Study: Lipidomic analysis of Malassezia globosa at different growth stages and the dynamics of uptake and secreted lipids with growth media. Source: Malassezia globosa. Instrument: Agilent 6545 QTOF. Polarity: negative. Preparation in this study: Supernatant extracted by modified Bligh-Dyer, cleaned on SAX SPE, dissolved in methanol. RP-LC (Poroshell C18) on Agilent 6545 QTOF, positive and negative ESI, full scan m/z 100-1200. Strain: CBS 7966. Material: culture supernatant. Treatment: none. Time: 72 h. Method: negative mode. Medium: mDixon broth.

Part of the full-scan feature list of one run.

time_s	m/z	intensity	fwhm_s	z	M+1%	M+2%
1624	430.306	1.4e3	1	-	-	-
1624	502.323	1.1e3	12	-	-	-
1624	509.317	1.0e3	2	-	-	-
1624	533.311	9.7e2	2	-	-	-
1625	429.304	2.5e3	18	-	-	-
1625	533.330	1.0e3	2	-	-	-
1625	335.013	1.3e3	18	-	-	-
1626	529.322	1.3e3	6	-	-	-
1626	218.928	1.9e3	14	-	-	-
1626	517.321	2.1e3	14	-	-	-
1627	557.370	1.7e3	14	-	-	-
1627	147.064	1.0e3	7	-	-	-
1627	503.321	1.6e3	11	-	-	-
1628	559.327	1.6e3	15	-	-	-
1628	463.323	1.5e3	4	-	-	-
1628	556.373	1.2e3	19	-	-	-
1628	490.322	1.6e3	9	-	-	-
1628	186.956	1.2e3	4	-	-	-
1628	463.318	1.4e3	5	-	-	-
1628	246.064	1.3e3	2	-	-	-
1629	533.316	1.5e3	7	1	38	-
1629	513.329	1.5e3	10	-	-	-
1629	415.323	1.4e3	5	-	-	-
1629	532.320	1.7e3	19	-	-	-
1629	190.019	9.5e2	8	-	-	-
1630	504.321	1.6e3	12	-	-	-
1630	207.012	1.1e3	2	-	-	-
1630	116.928	2.3e3	25	-	-	-
1630	191.016	1.5e3	14	-	-	-
1630	491.321	1.2e3	18	-	-	-
1631	475.309	1.5e3	14	1	40	-
1631	558.331	1.1e3	14	-	-	-
1631	435.311	9.5e2	9	-	-	-
1631	505.319	1.7e3	11	1	52	-
1631	219.029	1.0e3	9	-	-	-
1632	116.920	2.0e3	3	-	-	-
1632	176.005	1.2e3	4	-	-	-
1632	501.323	1.0e3	7	-	-	-
1632	247.062	1.3e3	8	-	-	-
1632	518.321	1.0e3	15	-	-	-
1633	463.324	1.1e3	5	-	-	-
1633	113.003	1.7e3	6	-	-	-
1634	236.021	1.0e3	6	-	-	-
1635	174.025	1.5e3	2	-	-	-
1637	174.007	2.3e3	5	-	-	-
1637	175.022	1.6e3	6	-	-	-
1637	247.025	1.2e3	11	-	-	-
1637	156.013	1.0e3	5	-	-	-
1638	233.009	2.3e3	5	-	-	-
1638	201.056	9.4e2	2	-	-	-
1638	186.007	1.6e3	15	-	-	-
1639	114.936	2.4e3	6	-	-	-
1639	187.003	2.1e3	5	-	-	-
1639	190.020	1.2e3	4	-	-	-
1640	146.012	1.4e3	8	-	-	-
1641	151.000	1.5e3	16	-	-	-
1641	150.004	1.4e3	5	-	-	-
1642	249.021	2.0e3	8	-	-	-
1642	119.025	1.3e3	1	-	-	-
1642	109.008	1.2e3	2	-	-	-
1642	107.013	1.0e3	9	-	-	-
1643	232.013	1.7e3	9	-	-	-
1644	151.000	1.9e3	2	-	-	-
1644	218.032	1.0e3	3	-	-	-
1644	176.999	1.0e3	6	-	-	-
1645	129.021	1.8e3	3	-	-	-
1645	201.022	1.4e3	5	-	-	-
1646	112.007	1.4e3	4	-	-	-
1646	128.001	9.4e2	5	-	-	-
1646	157.015	2.2e3	20	-	-	-
1646	207.010	1.9e3	16	-	-	-
1646	246.026	1.1e3	5	-	-	-
1647	284.268	1.2e3	5	-	-	-
1647	148.008	2.3e3	4	-	-	-
1647	160.008	1.9e3	17	-	-	-
1647	206.014	1.6e3	27	-	-	-
1647	192.015	1.4e3	11	-	-	-
1647	235.025	1.1e3	2	-	-	-
1647	195.007	9.4e2	16	-	-	-
1648	147.009	1.8e3	19	-	-	-
1648	107.025	1.2e3	4	-	-	-
1648	248.024	1.5e3	23	-	-	-
1648	193.012	1.7e3	2	-	-	-
1650	220.027	2.4e3	15	-	-	-
1650	223.021	1.7e3	9	-	-	-
1650	109.008	1.1e3	4	-	-	-
1650	156.013	9.8e2	9	-	-	-
1653	165.041	1.2e3	8	-	-	-
1653	225.796	1.0e3	3	-	-	-
1654	179.013	2.2e3	9	-	-	-
1654	247.025	1.2e3	14	-	-	-
1654	263.037	9.8e2	4	-	-	-
1654	151.000	1.5e3	2	-	-	-
1655	180.013	1.1e3	3	-	-	-
1655	176.020	2.4e3	12	-	-	-
1656	178.016	2.0e3	8	-	-	-
1657	116.931	1.1e3	3	-	-	-
1658	174.024	9.8e2	10	-	-	-
1659	129.021	1.4e3	3	-	-	-
1659	255.234	1.1e3	9	-	-	-
1660	264.034	1.1e3	2	-	-	-
1660	195.007	9.3e2	5	-	-	-
1662	221.025	2.0e3	17	-	-	-
1662	172.831	1.0e3	5	-	-	-
1663	223.022	1.7e3	17	-	-	-
1664	116.026	1.2e3	4	-	-	-
1664	107.013	1.0e3	3	-	-	-
1664	116.934	1.1e3	8	-	-	-
1665	249.020	1.7e3	4	-	-	-
1666	157.015	1.0e3	8	-	-	-
1666	189.837	9.6e2	3	-	-	-
1667	197.023	9.8e2	8	-	-	-
1667	181.010	1.1e3	9	-	-	-
1669	284.269	1.5e3	3	-	-	-
1670	219.030	1.8e3	2	-	-	-
1671	203.016	1.5e3	3	-	-	-
1672	224.019	1.1e3	5	-	-	-
1673	155.011	1.2e3	10	-	-	-
1673	127.897	1.5e3	5	-	-	-
1673	109.041	1.4e3	6	-	-	-
1675	175.024	1.5e3	3	-	-	-
1678	221.800	1.8e3	5	-	-	-
1680	284.269	1.3e3	8	-	-	-
1681	108.012	9.5e2	9	-	-	-
1683	223.025	1.0e3	4	-	-	-
1683	175.023	1.2e3	4	-	-	-
1683	232.764	1.1e3	6	-	-	-
1685	151.000	9.4e2	6	-	-	-
1686	141.021	9.6e2	2	-	-	-
1686	225.796	1.8e3	18	-	-	-
1688	134.877	1.0e3	20	-	-	-
1690	223.021	1.5e3	23	-	-	-
1692	173.829	9.8e2	6	-	-	-
1694	132.879	1.1e3	32	-	-	-
1694	152.019	1.8e3	4	-	-	-
1694	118.041	9.9e2	2	-	-	-
1695	116.025	1.4e3	2	-	-	-
1695	151.000	1.1e3	4	-	-	-
1696	104.997	1.4e3	15	-	-	-
1697	155.874	1.5e3	12	-	-	-
1697	157.008	1.0e3	6	-	-	-
1698	105.017	9.5e2	9	-	-	-
1698	223.024	1.0e3	2	-	-	-
1699	219.031	1.1e3	4	-	-	-
1699	116.025	1.1e3	4	-	-	-
1701	119.025	1.3e3	3	-	-	-
1703	180.013	1.1e3	4	-	-	-
1704	234.761	1.0e3	9	-	-	-
1704	151.021	9.7e2	8	-	-	-
1704	109.009	1.2e3	5	-	-	-
1704	110.007	1.2e3	5	-	-	-
1705	114.936	1.5e3	2	-	-	-
1705	146.908	1.0e3	4	-	-	-
1706	108.013	9.9e2	1	-	-	-
1707	199.019	1.1e3	3	-	-	-
1707	107.014	9.3e2	4	-	-	-
1709	134.877	9.3e2	8	-	-	-
1710	224.019	9.8e2	6	-	-	-
1711	161.004	1.7e3	3	-	-	-
1712	223.020	1.6e3	6	-	-	-
1713	225.017	1.2e3	3	-	-	-
1713	181.010	1.6e3	3	-	-	-
1713	146.961	9.6e2	5	-	-	-
1714	111.004	1.8e3	5	-	-	-
1714	174.828	1.2e3	5	-	-	-
1714	180.013	1.1e3	5	-	-	-
1715	156.010	1.1e3	5	-	-	-
1716	155.011	2.4e3	8	-	-	-
1717	138.860	1.1e3	4	-	-	-
1717	222.023	2.0e3	7	-	-	-
1719	106.041	9.3e2	7	-	-	-
1720	107.025	1.9e3	1	-	-	-
1720	205.013	1.0e3	13	-	-	-
1721	207.010	9.3e2	6	-	-	-
1722	206.013	9.6e2	19	-	-	-
1722	154.015	1.6e3	13	-	-	-
1722	232.763	1.2e3	4	-	-	-
1723	225.795	1.6e3	8	-	-	-
1723	219.031	9.6e2	3	-	-	-
1724	132.880	9.9e2	16	-	-	-
1724	239.060	1.3e3	5	-	-	-
1725	130.017	1.8e3	2	-	-	-
1725	158.012	1.8e3	1	-	-	-
1725	223.021	1.6e3	19	-	-	-
1726	182.988	1.7e3	6	-	-	-
1726	196.026	9.3e2	2	-	-	-
1729	339.328	1.2e3	6	-	-	-
1730	255.233	1.1e3	3	-	-	-
1732	146.908	1.1e3	5	-	-	-
1732	107.013	1.0e3	3	-	-	-
1732	149.004	9.8e2	2	-	-	-
1734	199.019	1.1e3	3	-	-	-
1736	1057.862	9.7e2	10	-	-	-
1737	255.233	9.4e2	4	-	-	-
1738	168.905	1.0e3	4	-	-	-
1739	134.877	9.7e2	7	-	-	-
1739	109.041	1.5e3	2	-	-	-
1740	138.860	1.2e3	2	-	-	-
1743	107.025	1.3e3	3	-	-	-
1744	132.021	1.3e3	4	-	-	-
1744	205.013	1.2e3	2	-	-	-
1745	180.013	1.1e3	15	-	-	-
1748	181.009	1.4e3	5	-	-	-
1748	110.007	1.1e3	3	-	-	-
1748	151.021	9.9e2	9	-	-	-
1751	157.871	1.2e3	7	-	-	-
1753	176.020	1.5e3	9	-	-	-
1754	132.879	9.3e2	8	-	-	-
1755	155.011	1.9e3	3	-	-	-
1757	311.296	9.5e2	4	-	-	-
1757	149.004	9.3e2	6	-	-	-
1759	219.029	9.3e2	4	-	-	-
1760	119.025	1.3e3	6	-	-	-
1762	109.041	1.4e3	3	-	-	-
1763	138.860	1.2e3	3	-	-	-
1765	151.021	1.2e3	4	-	-	-
1766	109.041	1.3e3	8	-	-	-
1766	965.924	9.4e2	2	-	-	-
1768	225.795	1.3e3	4	-	-	-
1769	134.877	9.7e2	3	-	-	-
1769	163.908	1.0e3	2	-	-	-
1770	146.962	1.6e3	3	-	-	-
1771	223.019	1.2e3	6	-	-	-
1772	181.009	1.0e3	9	-	-	-
1773	174.956	1.3e3	20	-	-	-
1775	152.019	1.7e3	3	-	-	-
1776	157.871	1.1e3	2	-	-	-
1777	114.937	1.4e3	4	-	-	-
1778	220.027	1.4e3	7	-	-	-
1780	161.005	1.6e3	2	-	-	-
1780	109.008	1.1e3	1	-	-	-
1781	176.020	1.8e3	2	-	-	-
1781	204.016	1.2e3	7	-	-	-
1782	155.874	1.5e3	5	-	-	-
1782	180.923	9.8e2	2	-	-	-
1783	119.025	1.3e3	2	-	-	-
1784	146.962	1.4e3	5	-	-	-
1788	206.014	1.0e3	6	-	-	-
1789	107.026	1.6e3	4	-	-	-
1793	104.001	1.1e3	3	-	-	-
1794	176.020	1.5e3	6	-	-	-
1795	224.020	1.1e3	2	-	-	-
1796	202.019	9.8e2	12	-	-	-
1799	104.997	1.6e3	4	-	-	-
1802	119.025	1.3e3	7	-	-	-
1802	109.008	1.1e3	3	-	-	-
1804	232.763	9.8e2	6	-	-	-
1804	116.025	1.8e3	3	-	-	-
1804	146.964	1.2e3	4	-	-	-
1804	132.021	9.9e2	5	-	-	-
1807	206.013	9.7e2	7	-	-	-
1810	175.022	1.1e3	7	-	-	-
1810	104.997	1.4e3	4	-	-	-
1810	180.924	1.0e3	7	-	-	-
1810	160.008	1.3e3	2	-	-	-
1813	221.025	1.4e3	4	-	-	-
1814	127.897	1.0e3	3	-	-	-
1815	174.828	1.2e3	2	-	-	-
1815	223.020	1.1e3	11	-	-	-
1815	174.956	1.5e3	2	-	-	-
1815	130.017	1.4e3	5	-	-	-
1816	207.009	9.6e2	5	-	-	-
1816	983.992	9.3e2	7	-	-	-
1817	203.017	1.4e3	3	-	-	-
1818	219.031	1.1e3	3	-	-	-
1820	225.796	1.3e3	6	-	-	-
1822	163.908	1.1e3	2	-	-	-
1822	166.908	9.9e2	2	-	-	-
1822	181.010	9.5e2	3	-	-	-
1823	151.021	9.4e2	1	-	-	-
1824	114.936	1.1e3	5	-	-	-
1825	182.988	1.2e3	2	-	-	-
1828	116.934	9.3e2	2	-	-	-
1828	311.170	1.9e3	3	-	-	-
1830	109.041	1.9e3	4	-	-	-
1832	220.027	1.3e3	4	-	-	-
1833	104.997	1.6e3	2	-	-	-
1834	221.800	1.4e3	6	-	-	-
1835	175.023	9.7e2	4	-	-	-
1835	165.905	9.5e2	6	-	-	-
1837	104.001	9.8e2	13	-	-	-
1837	107.025	1.7e3	4	-	-	-
1838	204.017	1.2e3	11	-	-	-
1839	205.013	1.9e3	18	-	-	-
1839	965.926	1.1e3	4	-	-	-
1841	202.020	1.1e3	3	-	-	-
1842	955.971	1.7e3	19	-	-	-
1842	119.025	1.3e3	2	-	-	-
1844	179.012	1.3e3	4	-	-	-
1845	206.015	9.8e2	5	-	-	-
1848	197.023	9.3e2	5	-	-	-
1852	146.965	9.6e2	7	-	-	-
1852	179.013	1.3e3	5	-	-	-
